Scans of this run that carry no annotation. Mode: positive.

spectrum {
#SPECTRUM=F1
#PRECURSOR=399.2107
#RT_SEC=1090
m/z,height
197.9810,4
210.1322,4
239.1854,4
245.0634,4
268.0818,5
293.2467,4
325.7574,4
333.9811,4
358.1702,4
359.1578,4
381.6986,4
397.2888,5
397.3226,8
399.2104,100
}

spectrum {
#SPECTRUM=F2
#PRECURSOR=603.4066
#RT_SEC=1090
m/z,height
116.0672,6
166.0996,6
197.9820,7
243.1789,7
417.3021,6
455.2654,6
456.7700,5
463.4685,7
517.2128,6
563.3730,7
598.4354,6
601.2236,6
601.4655,8
603.4058,100
}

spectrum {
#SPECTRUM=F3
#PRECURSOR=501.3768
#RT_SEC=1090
m/z,height
122.0970,7
129.9895,8
159.9701,7
221.2151,6
226.9514,21
253.2281,7
279.1963,7
337.2517,7
394.1089,6
437.2251,6
464.1801,7
482.2861,7
499.3090,6
501.3740,100
}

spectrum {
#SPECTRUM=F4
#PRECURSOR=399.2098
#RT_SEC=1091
m/z,height
108.0888,4
189.8283,6
213.1634,5
226.9439,4
253.1991,4
269.1839,5
288.8524,4
329.2312,5
376.3004,4
377.7768,5
380.3402,5
381.3022,5
397.3275,4
399.2099,100
}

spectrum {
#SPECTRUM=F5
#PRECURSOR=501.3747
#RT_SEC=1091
m/z,height
56.0274,5
121.0994,4
201.9415,4
226.9535,13
232.0909,7
399.2018,4
427.9229,4
439.2812,5
442.2954,7
453.8134,4
481.0054,4
499.0467,4
499.3608,8
501.3726,100
}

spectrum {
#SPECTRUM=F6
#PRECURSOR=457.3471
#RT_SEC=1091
m/z,height
120.9658,5
121.0950,6
165.1259,6
252.8730,6
315.1221,7
323.8629,6
359.1307,6
389.2474,5
428.4254,7
454.2183,6
455.2307,6
455.3090,20
455.7616,7
457.3481,100
}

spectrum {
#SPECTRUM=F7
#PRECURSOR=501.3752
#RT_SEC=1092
m/z,height
90.9746,4
153.1592,3
175.0275,3
226.9493,14
227.9598,4
228.9545,4
229.9585,4
246.9644,3
362.9288,4
400.1891,4
456.3020,4
480.3079,4
499.3682,8
501.3744,100
}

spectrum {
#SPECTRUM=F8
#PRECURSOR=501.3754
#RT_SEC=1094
m/z,height
126.9396,5
204.9794,5
226.9518,38
233.0048,5
253.8745,5
261.8806,5
267.1309,5
362.9280,9
364.2031,6
400.9380,6
430.9117,6
455.1080,6
486.0477,5
501.3736,100
}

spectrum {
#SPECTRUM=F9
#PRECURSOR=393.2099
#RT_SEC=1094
m/z,height
125.0429,7
129.9851,7
157.0954,7
199.1514,7
225.1816,9
305.2239,7
306.8987,6
375.3055,12
377.3052,8
385.1006,7
391.2070,8
391.3419,12
391.3831,7
393.2094,100
}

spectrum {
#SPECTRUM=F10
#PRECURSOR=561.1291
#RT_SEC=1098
m/z,height
173.0850,4
295.1312,4
445.2858,5
449.3438,5
468.3532,4
489.8908,5
493.7618,5
513.3815,4
514.3651,4
544.3518,5
557.8688,4
559.1298,100
559.3834,34
561.1327,39
}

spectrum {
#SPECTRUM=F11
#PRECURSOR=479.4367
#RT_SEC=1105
m/z,height
116.9611,10
158.9624,12
225.1399,13
316.8460,12
321.3311,25
418.0591,10
421.3615,16
436.4892,11
441.2936,16
461.4319,26
462.4286,14
476.2561,10
477.3061,17
479.4376,100
}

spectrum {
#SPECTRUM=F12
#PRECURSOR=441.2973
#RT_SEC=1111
m/z,height
133.0960,7
164.1503,7
191.1440,6
234.8948,7
253.2116,6
264.9003,6
353.2294,7
372.1513,6
388.7290,8
401.2893,7
421.3557,10
439.2787,6
439.3726,8
441.2966,100
}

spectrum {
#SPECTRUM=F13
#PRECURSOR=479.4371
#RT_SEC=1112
m/z,height
321.3181,15
322.3281,14
421.3627,12
439.1116,15
441.2968,26
442.2949,11
461.4270,36
462.4293,14
463.4280,11
463.4453,11
477.2871,15
477.3183,19
477.4198,17
479.4385,100
}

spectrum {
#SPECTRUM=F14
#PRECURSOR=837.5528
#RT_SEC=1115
m/z,height
173.0799,24
178.1276,10
217.1178,10
272.1156,8
276.8076,9
300.0450,9
300.1278,8
362.2999,9
401.9281,8
461.2057,9
818.5886,8
833.6248,8
834.8123,10
837.5591,100
}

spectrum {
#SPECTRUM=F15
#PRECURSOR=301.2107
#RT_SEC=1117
m/z,height
88.0654,2
118.0031,2
160.0837,2
198.9694,2
203.2199,2
211.9426,2
226.9707,5
258.8944,3
262.0713,2
264.1051,2
283.0679,3
299.2180,2
299.3489,3
301.2112,100
}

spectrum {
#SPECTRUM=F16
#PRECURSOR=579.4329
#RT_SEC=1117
m/z,height
158.9676,9
173.0822,11
174.0786,10
181.0830,10
301.2094,100
302.2227,20
536.9620,10
576.3076,21
576.3624,10
576.5189,18
577.3301,15
577.3782,12
577.4585,12
579.4308,41
}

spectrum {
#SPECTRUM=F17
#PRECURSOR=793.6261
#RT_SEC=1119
m/z,height
192.1033,49
221.1748,76
250.1783,100
294.0346,45
326.2390,44
379.3420,48
408.3044,85
409.3107,69
411.1894,46
580.4315,49
598.8981,45
790.5466,58
791.7155,81
791.7355,76
}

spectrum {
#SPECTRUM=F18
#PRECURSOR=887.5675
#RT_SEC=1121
m/z,height
217.0994,8
226.9477,14
437.1859,8
441.2909,11
442.2975,14
445.2294,8
469.3060,11
631.3238,22
632.3190,8
635.5593,8
645.3389,9
659.3476,11
885.5715,13
887.5688,100
}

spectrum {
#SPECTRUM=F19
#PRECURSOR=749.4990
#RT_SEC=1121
m/z,height
129.9880,5
198.9729,5
233.1855,8
242.9258,5
297.8574,6
305.2536,5
475.1818,5
476.9449,7
489.3738,6
518.4793,5
520.2937,5
719.5123,5
745.5732,6
749.5035,100
}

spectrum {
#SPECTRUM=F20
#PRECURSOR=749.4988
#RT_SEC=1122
m/z,height
119.0892,7
158.9631,6
226.2025,6
226.9606,6
270.9777,6
297.0711,6
301.2162,7
334.9765,7
437.1916,7
477.2024,6
487.1350,6
715.4443,6
727.6767,7
749.5042,100
}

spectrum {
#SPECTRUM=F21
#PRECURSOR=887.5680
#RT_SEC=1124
m/z,height
226.9525,11
301.2322,8
322.2223,6
396.9836,7
430.9323,8
441.3032,7
442.2826,7
481.3830,9
498.3243,6
631.3312,27
645.3240,9
756.0363,8
791.7858,7
887.5669,100
}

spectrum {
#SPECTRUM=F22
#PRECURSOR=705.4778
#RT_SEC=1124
m/z,height
177.1647,8
217.1112,12
226.9532,18
291.1381,8
291.1890,8
325.2914,8
362.9259,10
430.9114,13
498.8929,18
563.5090,12
564.5127,14
565.5104,12
703.4387,8
705.4738,100
}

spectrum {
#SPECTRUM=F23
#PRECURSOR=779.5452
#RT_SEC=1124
m/z,height
226.9540,10
262.1391,10
284.0535,8
295.9394,8
304.9363,8
349.2437,9
365.1278,8
374.1777,8
437.1859,9
626.0781,9
777.2166,23
777.3943,8
777.5435,9
779.5510,100
}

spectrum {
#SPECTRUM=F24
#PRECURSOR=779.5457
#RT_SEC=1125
m/z,height
158.9621,7
162.0104,5
226.9510,12
243.9427,6
265.1695,5
362.9306,5
363.2923,6
370.1906,6
476.2073,6
730.1491,7
777.2158,22
777.5607,7
777.7213,9
779.5438,100
}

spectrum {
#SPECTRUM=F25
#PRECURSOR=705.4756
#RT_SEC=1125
m/z,height
81.0049,8
158.9629,25
217.1002,15
226.9508,18
301.2122,8
362.9173,21
399.2298,7
430.9079,33
498.8991,12
540.3462,7
563.5035,22
564.5044,9
659.4734,8
705.4676,100
}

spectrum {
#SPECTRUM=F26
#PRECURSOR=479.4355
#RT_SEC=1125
m/z,height
125.1051,10
173.0779,10
223.0926,10
226.1357,11
321.3200,16
379.9425,11
421.3596,17
423.3611,11
441.2937,44
441.4003,11
442.3055,16
461.4276,43
462.4294,12
479.4366,100
}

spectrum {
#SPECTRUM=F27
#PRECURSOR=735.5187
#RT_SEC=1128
m/z,height
321.1941,4
328.2126,3
363.3387,3
369.2161,3
402.1755,4
407.1642,3
422.1227,3
441.3106,4
463.1862,4
599.1746,4
630.7279,3
716.5872,3
732.5759,4
735.5218,100
}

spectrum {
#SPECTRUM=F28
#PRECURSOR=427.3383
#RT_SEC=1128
m/z,height
226.9536,9
253.2223,9
256.7884,8
311.2981,8
328.2319,9
361.1983,10
381.2640,8
382.2635,11
383.3110,8
384.1804,8
385.2406,7
386.1843,8
425.2157,8
427.3404,100
}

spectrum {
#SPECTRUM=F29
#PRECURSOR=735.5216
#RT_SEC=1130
m/z,height
217.1079,4
250.1151,4
253.0510,4
317.2216,4
327.2285,10
349.1725,5
441.2990,6
454.3448,6
460.5598,5
472.9694,5
585.3621,5
676.3867,4
733.5339,4
735.5191,100
}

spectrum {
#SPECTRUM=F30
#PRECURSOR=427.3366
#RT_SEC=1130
m/z,height
141.8558,8
190.0345,9
214.0944,7
237.2656,8
327.2177,7
367.1648,8
385.2358,16
386.2190,9
408.1201,7
425.1931,5
425.2865,8
425.3629,9
427.3375,100
}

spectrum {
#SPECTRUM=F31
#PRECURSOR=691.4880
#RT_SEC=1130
m/z,height
148.0304,4
153.1397,5
250.1812,4
297.0870,5
309.2812,4
327.2225,5
356.0868,4
389.2603,4
518.6264,4
522.1270,4
673.6301,4
678.5417,4
689.4523,5
691.4908,100
}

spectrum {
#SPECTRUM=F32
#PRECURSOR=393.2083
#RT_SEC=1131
m/z,height
90.9767,5
116.0524,5
121.1436,5
149.0226,7
179.0744,5
183.8602,5
184.1221,5
235.1490,5
324.2903,6
327.2239,42
328.2326,6
378.3740,5
391.3109,9
393.2072,100
}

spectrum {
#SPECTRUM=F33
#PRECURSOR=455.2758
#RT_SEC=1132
m/z,height
123.1144,10
141.1267,27
181.9464,11
298.2803,10
315.1763,9
340.1792,11
357.9487,10
364.3294,9
376.0626,10
413.2106,10
443.5118,10
453.2728,24
453.3276,71
455.2777,100
}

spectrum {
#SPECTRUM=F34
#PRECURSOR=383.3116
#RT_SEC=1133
m/z,height
129.9875,7
164.8658,7
184.1680,7
212.1397,8
250.8745,7
315.1021,8
324.3192,9
327.2245,7
336.0400,8
341.1846,8
381.1591,8
381.2079,9
381.2512,7
383.3110,100
}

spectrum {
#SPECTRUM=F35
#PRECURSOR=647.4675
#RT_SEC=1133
m/z,height
163.1504,6
173.0796,6
217.1111,9
218.1152,8
228.1487,6
229.1358,6
337.1903,6
532.3783,6
580.6963,8
608.2729,6
643.9172,6
645.4803,9
645.5137,9
647.4697,100
}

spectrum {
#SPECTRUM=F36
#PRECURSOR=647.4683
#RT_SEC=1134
m/z,height
217.1007,4
277.1714,4
304.2339,3
337.1318,3
447.8051,4
447.9146,3
463.0830,3
515.0514,3
611.4026,3
613.3875,3
614.4039,3
644.4039,3
645.3612,3
647.4674,100
}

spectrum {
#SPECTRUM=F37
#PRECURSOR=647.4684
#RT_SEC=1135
m/z,height
217.1067,3
356.1386,2
371.4402,2
379.3802,2
401.2566,2
421.8963,2
443.9842,2
447.9056,4
464.3039,2
487.3296,2
613.9636,4
620.4708,3
644.6240,4
647.4690,100
}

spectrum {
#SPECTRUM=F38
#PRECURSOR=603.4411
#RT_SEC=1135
m/z,height
158.9644,4
173.0528,3
175.1301,3
197.9901,4
226.9468,7
299.1827,4
327.2333,5
394.4759,4
401.9350,5
517.1714,4
560.9326,3
576.3094,3
601.4766,4
603.4433,100
}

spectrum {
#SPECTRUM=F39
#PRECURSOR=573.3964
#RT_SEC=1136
m/z,height
83.9967,7
158.0224,8
188.1020,8
223.2234,8
226.9490,9
313.1609,7
353.1102,7
371.9083,8
441.2996,10
507.1360,8
526.1950,10
540.3278,9
543.2650,7
573.3899,100
}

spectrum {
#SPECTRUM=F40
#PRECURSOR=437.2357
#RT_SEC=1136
m/z,height
111.1163,17
161.9142,15
300.9461,17
301.3036,16
314.2679,14
315.1577,15
327.9195,15
358.3694,15
371.1642,17
395.3342,16
418.1314,14
429.9182,18
435.3704,26
437.2356,100
}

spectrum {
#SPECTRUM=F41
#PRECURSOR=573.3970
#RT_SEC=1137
m/z,height
165.1061,8
215.0309,6
261.1377,7
279.1735,6
371.1766,6
432.8048,6
437.1898,6
441.2989,10
507.1465,7
557.3433,6
569.8503,6
570.3307,7
571.3618,7
573.3976,100
}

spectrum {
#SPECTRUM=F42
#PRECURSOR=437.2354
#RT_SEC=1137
m/z,height
232.9779,14
233.1116,15
301.2803,11
321.8541,11
340.3442,13
357.3561,22
360.3399,10
371.1552,14
375.1790,12
383.2952,15
389.0328,11
400.3055,12
435.3343,11
437.2347,100
}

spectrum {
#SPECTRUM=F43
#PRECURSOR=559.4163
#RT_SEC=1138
m/z,height
200.9525,3
263.1363,3
300.9738,3
397.8811,3
408.8979,3
412.1280,3
491.7051,3
500.4602,3
504.7393,3
527.4908,3
528.8447,3
542.3452,3
557.4510,3
559.4205,100
}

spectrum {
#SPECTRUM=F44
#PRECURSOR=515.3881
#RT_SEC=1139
m/z,height
107.9653,6
132.9775,7
226.9506,12
234.8476,7
242.9258,6
260.9744,6
311.9312,6
414.3371,6
453.7993,7
469.2645,6
482.8129,6
490.7390,8
513.3892,6
515.3931,100
}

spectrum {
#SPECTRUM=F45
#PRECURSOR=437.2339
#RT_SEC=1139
m/z,height
135.1229,19
226.9513,21
236.9906,19
301.2126,20
304.9577,22
339.3141,28
340.3708,19
342.1504,22
352.0433,20
357.3565,59
372.1731,25
415.1153,24
422.3444,21
437.2365,100
}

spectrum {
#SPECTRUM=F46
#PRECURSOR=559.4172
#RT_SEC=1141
m/z,height
150.9731,2
304.9125,2
395.0436,2
404.1346,2
476.8530,2
500.0195,2
501.9529,2
515.7495,2
529.9529,2
538.3386,2
543.0406,2
556.2786,2
557.3552,2
559.4181,100
}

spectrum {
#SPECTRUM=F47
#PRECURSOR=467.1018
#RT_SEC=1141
m/z,height
117.0583,4
158.9743,5
266.9696,5
315.9974,5
322.3586,5
331.8000,4
336.0663,5
353.0186,5
355.2585,4
368.2347,4
405.3598,4
420.3425,4
463.7662,5
467.1032,100
}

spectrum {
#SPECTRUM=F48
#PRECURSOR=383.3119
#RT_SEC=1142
m/z,height
75.9698,3
82.8824,3
175.9717,3
264.2570,3
283.0242,3
307.7681,3
310.7888,3
334.3963,3
338.1263,3
359.3959,3
367.1268,3
371.8171,3
381.3414,3
383.3127,100
}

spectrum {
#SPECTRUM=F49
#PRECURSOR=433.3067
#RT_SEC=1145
m/z,height
158.9616,11
207.9717,6
226.9510,54
227.9566,13
294.9312,6
297.1563,6
320.8663,6
339.3468,6
357.3558,9
390.2121,6
398.9772,6
430.3572,6
431.3486,12
433.3068,100
}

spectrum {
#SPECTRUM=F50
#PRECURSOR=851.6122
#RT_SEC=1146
m/z,height
129.9911,4
216.9296,4
226.9476,13
306.2657,4
317.2933,4
339.3028,4
345.1127,4
362.9254,4
365.4172,4
433.3098,7
439.2890,4
441.2982,100
442.3012,31
443.3092,6
}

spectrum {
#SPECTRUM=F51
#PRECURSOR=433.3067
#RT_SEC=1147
m/z,height
158.9655,10
160.9968,6
206.0415,6
226.9524,41
227.9535,8
312.2190,6
335.8688,6
372.3013,7
387.1473,6
393.0122,6
400.2501,7
431.1795,6
431.2746,6
433.3062,100
}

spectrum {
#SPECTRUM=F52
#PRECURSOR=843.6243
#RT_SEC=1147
m/z,height
158.9573,4
226.9525,9
267.9717,4
301.1736,5
362.2887,4
430.9139,4
433.3067,100
434.3134,35
435.3105,14
451.3146,12
545.2172,4
576.9378,4
841.7875,5
843.6195,26
}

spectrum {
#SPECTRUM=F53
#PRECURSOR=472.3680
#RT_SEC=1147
m/z,height
129.9899,4
201.9538,4
209.8011,5
265.9622,11
391.0576,5
391.8215,5
433.3075,100
434.3086,33
450.7551,4
451.3201,4
469.0973,24
469.3280,7
470.0938,26
472.3675,36
}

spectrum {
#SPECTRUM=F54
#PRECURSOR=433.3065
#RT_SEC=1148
m/z,height
90.9764,8
141.1642,10
149.0249,6
158.9629,20
210.0944,6
226.9507,94
227.9486,12
228.9603,8
243.0792,6
315.3143,6
357.3586,9
431.2480,6
431.7566,6
433.3074,100
}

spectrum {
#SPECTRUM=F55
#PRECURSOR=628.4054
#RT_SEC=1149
m/z,height
140.9586,7
173.0752,7
181.0316,7
341.3519,7
351.1235,7
374.2266,7
498.8827,8
518.9021,7
555.4171,8
562.4234,8
591.3911,8
625.6212,8
625.9385,8
628.4026,100
}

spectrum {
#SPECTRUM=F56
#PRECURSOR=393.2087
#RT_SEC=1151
m/z,height
108.1263,6
120.9880,6
149.0219,10
258.9934,5
277.8911,6
290.1434,5
302.0371,6
327.2141,5
337.1277,5
350.1885,6
388.9030,5
391.1474,6
391.2874,8
393.2093,100
}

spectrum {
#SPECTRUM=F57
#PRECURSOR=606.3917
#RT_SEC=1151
m/z,height
129.9874,15
158.9639,23
173.0796,12
226.9508,28
343.7599,12
345.1969,11
350.9823,11
394.8880,11
418.9915,15
562.0939,10
599.7707,14
603.4138,26
604.4286,18
606.3942,100
}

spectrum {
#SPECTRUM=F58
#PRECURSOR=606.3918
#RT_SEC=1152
m/z,height
130.9853,12
173.0752,14
175.9662,11
226.9501,24
254.1315,12
265.9587,15
302.2167,13
380.8591,12
401.9473,11
469.3400,11
540.9022,12
603.4162,22
604.4088,23
606.3946,100
}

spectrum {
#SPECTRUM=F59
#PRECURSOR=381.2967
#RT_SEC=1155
m/z,height
158.9690,5
175.9508,5
198.7927,5
209.0608,7
217.1083,5
226.9445,7
243.9415,5
298.0866,6
315.0869,5
315.1140,6
319.1499,5
379.1685,5
379.3312,6
381.2981,100
}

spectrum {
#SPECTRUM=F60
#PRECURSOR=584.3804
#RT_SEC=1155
m/z,height
128.9594,6
158.9677,12
226.9506,19
301.1942,5
334.4113,5
380.8912,6
432.7762,8
447.9134,8
521.0551,5
540.3668,5
549.3425,6
573.3864,6
576.0536,6
584.3789,100
}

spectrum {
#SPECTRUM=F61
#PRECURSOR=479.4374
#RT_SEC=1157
m/z,height
125.1067,14
225.1421,13
231.1836,10
276.9474,11
313.8218,10
322.3396,20
326.3375,11
421.3606,15
441.2958,21
442.3075,13
461.4296,34
462.4312,11
477.2957,9
479.4395,100
}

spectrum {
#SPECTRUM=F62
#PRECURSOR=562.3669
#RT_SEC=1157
m/z,height
57.0228,7
158.9642,7
203.0446,7
226.9528,16
322.2551,10
362.9273,11
430.9178,15
493.1229,7
540.8955,7
559.3774,10
559.5090,16
560.3995,20
560.5276,27
562.3732,100
}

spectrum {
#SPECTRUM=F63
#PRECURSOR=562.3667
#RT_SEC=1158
m/z,height
210.1125,4
226.9495,5
403.1900,3
422.3435,4
430.9087,12
502.6879,4
544.4644,3
551.8900,5
559.3851,8
559.5065,9
559.8853,4
560.3879,6
560.5255,4
562.3669,100
}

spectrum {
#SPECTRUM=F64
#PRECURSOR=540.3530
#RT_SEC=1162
m/z,height
144.0763,6
217.1069,5
226.9538,5
248.9804,5
265.9624,9
270.9938,5
441.2957,5
469.9051,5
473.3510,5
529.3792,5
530.3662,5
537.5737,7
538.3882,9
540.3558,100
}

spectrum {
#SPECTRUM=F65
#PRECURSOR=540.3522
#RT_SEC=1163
m/z,height
226.8364,4
226.9488,4
265.9635,5
282.2711,4
336.9274,5
441.2950,16
442.2978,4
509.3489,4
537.4132,5
537.5884,4
537.8853,7
538.3850,4
538.6505,5
540.3538,100
}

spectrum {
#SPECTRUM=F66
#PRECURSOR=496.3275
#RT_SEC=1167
m/z,height
141.9050,9
158.9629,12
165.1360,9
226.9484,46
227.9672,10
272.2980,9
362.9214,21
455.3066,17
455.8673,10
456.3164,10
463.3000,9
494.2757,15
494.5719,11
496.3248,100
}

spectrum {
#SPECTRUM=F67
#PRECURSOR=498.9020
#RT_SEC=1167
m/z,height
158.9663,17
226.9500,46
228.9539,9
296.9932,8
339.9792,7
362.9236,11
397.4495,8
430.9110,12
441.2931,8
495.1853,9
495.3005,9
496.3254,100
496.8252,73
497.3224,13
}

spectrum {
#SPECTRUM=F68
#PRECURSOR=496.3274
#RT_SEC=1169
m/z,height
144.0763,7
158.9653,17
184.0762,9
226.9519,54
227.9603,7
294.9387,7
358.3048,8
362.9212,20
428.3694,7
430.9101,9
436.9888,7
455.3064,9
456.3105,8
496.3274,100
}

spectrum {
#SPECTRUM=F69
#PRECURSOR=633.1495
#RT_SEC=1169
m/z,height
158.9635,9
226.9507,60
343.1259,9
362.9258,32
363.9307,9
373.0927,9
498.9019,14
557.0146,9
566.8721,11
576.1250,12
600.8736,9
631.1166,9
631.4435,16
633.1495,100
}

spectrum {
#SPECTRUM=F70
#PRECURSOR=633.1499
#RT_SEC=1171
m/z,height
158.9647,7
218.1117,5
226.9485,18
227.0221,5
290.9945,5
362.9275,12
363.9340,11
419.4961,6
430.9092,18
537.3988,5
568.2678,5
630.4362,5
631.4433,25
633.1493,100
}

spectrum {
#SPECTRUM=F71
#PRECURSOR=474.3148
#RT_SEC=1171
m/z,height
173.1262,7
174.0782,8
214.9808,8
224.8710,6
252.9619,7
297.6837,6
320.9292,7
337.1196,11
408.2682,6
409.2621,8
433.2983,7
455.8896,6
471.2781,6
474.3135,100
}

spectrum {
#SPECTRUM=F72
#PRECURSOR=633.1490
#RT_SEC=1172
m/z,height
158.9642,14
226.9521,29
287.0163,4
331.7195,4
362.9254,32
430.9134,11
474.3171,4
498.9008,8
566.8878,6
630.3929,5
631.1514,4
631.4368,21
631.5928,5
633.1505,100
}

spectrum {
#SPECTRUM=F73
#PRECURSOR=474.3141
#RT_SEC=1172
m/z,height
172.1147,6
186.0880,6
268.9531,6
304.9118,6
405.1210,6
412.3048,6
427.1220,6
457.3922,6
461.8298,7
471.1127,6
471.3322,12
472.3129,9
472.3770,6
474.3152,100
}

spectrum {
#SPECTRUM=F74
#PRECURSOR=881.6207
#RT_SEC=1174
m/z,height
129.9945,11
217.1038,29
226.9523,38
243.9438,27
265.9577,27
316.1562,11
362.9319,17
406.9638,10
455.3157,15
469.3274,10
518.8361,10
566.9139,16
673.8697,10
881.6214,100
}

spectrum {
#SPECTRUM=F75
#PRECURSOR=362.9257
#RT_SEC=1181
m/z,height
90.9739,10
95.9794,8
158.9633,51
159.9659,11
218.8094,12
226.9509,100
251.1329,8
306.1362,8
318.1619,10
319.1105,8
342.3151,8
361.2283,10
361.3115,9
362.9287,8
}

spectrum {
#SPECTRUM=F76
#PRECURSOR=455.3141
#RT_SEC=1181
m/z,height
120.9684,8
163.0308,11
173.0873,10
189.0181,9
315.0666,9
409.6698,10
430.0308,9
437.9835,9
452.3025,8
452.3363,8
452.8015,8
453.2409,8
453.2988,8
455.3140,100
}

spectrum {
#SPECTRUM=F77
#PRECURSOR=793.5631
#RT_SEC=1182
m/z,height
128.1266,7
130.1646,8
158.9651,7
226.9521,10
347.1191,7
401.9558,8
403.0060,7
404.9221,7
430.9265,7
465.2235,7
531.3821,7
658.1325,7
791.7111,12
793.5625,100
}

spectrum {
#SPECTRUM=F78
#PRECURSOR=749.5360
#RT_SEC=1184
m/z,height
62.0353,12
129.9852,10
158.9666,18
159.9653,11
226.9503,32
289.2323,10
345.2192,12
362.9332,13
378.7999,10
498.9236,14
607.0557,13
702.8748,10
731.5123,10
749.5358,100
}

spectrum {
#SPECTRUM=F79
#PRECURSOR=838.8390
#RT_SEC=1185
m/z,height
158.9662,22
226.9538,100
294.9401,13
354.9164,9
362.9316,24
430.9192,24
483.2318,10
498.8987,22
566.8928,34
567.8951,16
634.8779,27
702.8617,39
770.8543,12
837.2085,14
}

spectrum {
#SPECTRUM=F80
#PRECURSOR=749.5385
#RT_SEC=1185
m/z,height
166.0589,9
175.9508,10
221.9741,9
226.9516,14
294.9403,13
342.8790,8
430.9088,13
476.9650,9
594.2859,10
659.4340,11
696.4158,9
726.1398,11
747.6916,10
749.5399,100
}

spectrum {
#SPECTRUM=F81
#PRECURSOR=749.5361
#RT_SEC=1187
m/z,height
226.9535,32
227.9564,7
329.2376,7
350.1928,9
362.9315,8
437.2137,9
453.2177,7
456.8435,8
490.9894,7
527.9059,7
604.5287,9
746.6690,7
746.9736,7
749.5402,100
}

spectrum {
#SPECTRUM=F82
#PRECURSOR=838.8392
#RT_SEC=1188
m/z,height
132.0331,8
158.9620,17
165.9535,9
226.9525,100
227.9487,12
294.9408,10
362.9292,45
411.1090,9
430.9139,25
566.8880,19
567.8940,11
634.8737,27
702.8560,32
770.8578,10
}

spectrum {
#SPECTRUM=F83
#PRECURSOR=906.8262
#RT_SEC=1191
m/z,height
158.9652,14
226.9499,100
227.9526,11
294.9353,10
294.9658,9
362.9290,42
430.9141,23
439.1414,14
498.9012,20
566.8911,16
634.8745,39
703.8819,9
770.8461,19
838.8487,22
}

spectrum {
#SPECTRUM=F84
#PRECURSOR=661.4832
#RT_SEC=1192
m/z,height
158.9664,12
226.9482,14
265.9680,8
362.9291,8
364.3405,8
371.1763,9
371.9513,9
385.1090,9
442.8703,11
457.1747,9
524.8411,8
605.8939,9
622.2582,11
661.4811,100
}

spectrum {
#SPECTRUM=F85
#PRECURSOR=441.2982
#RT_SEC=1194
m/z,height
315.1525,6
316.1697,8
371.1611,12
372.1625,13
381.2092,7
382.3292,8
400.9944,8
405.3505,6
422.3430,6
431.7824,7
436.9010,8
439.1546,8
439.2463,8
441.2985,100
}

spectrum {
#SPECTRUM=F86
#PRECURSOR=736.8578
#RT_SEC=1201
m/z,height
72.8996,13
158.9605,22
226.9508,100
227.9564,13
265.9622,13
362.9261,48
430.9133,78
455.3169,24
498.8969,18
531.8534,11
566.8866,14
573.1558,11
634.8790,17
702.8640,13
}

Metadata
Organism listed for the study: Microbial and fungal isolates from lichen
Mass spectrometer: maXis
Sample: material: agar culture extract
Study: Lichen isolates
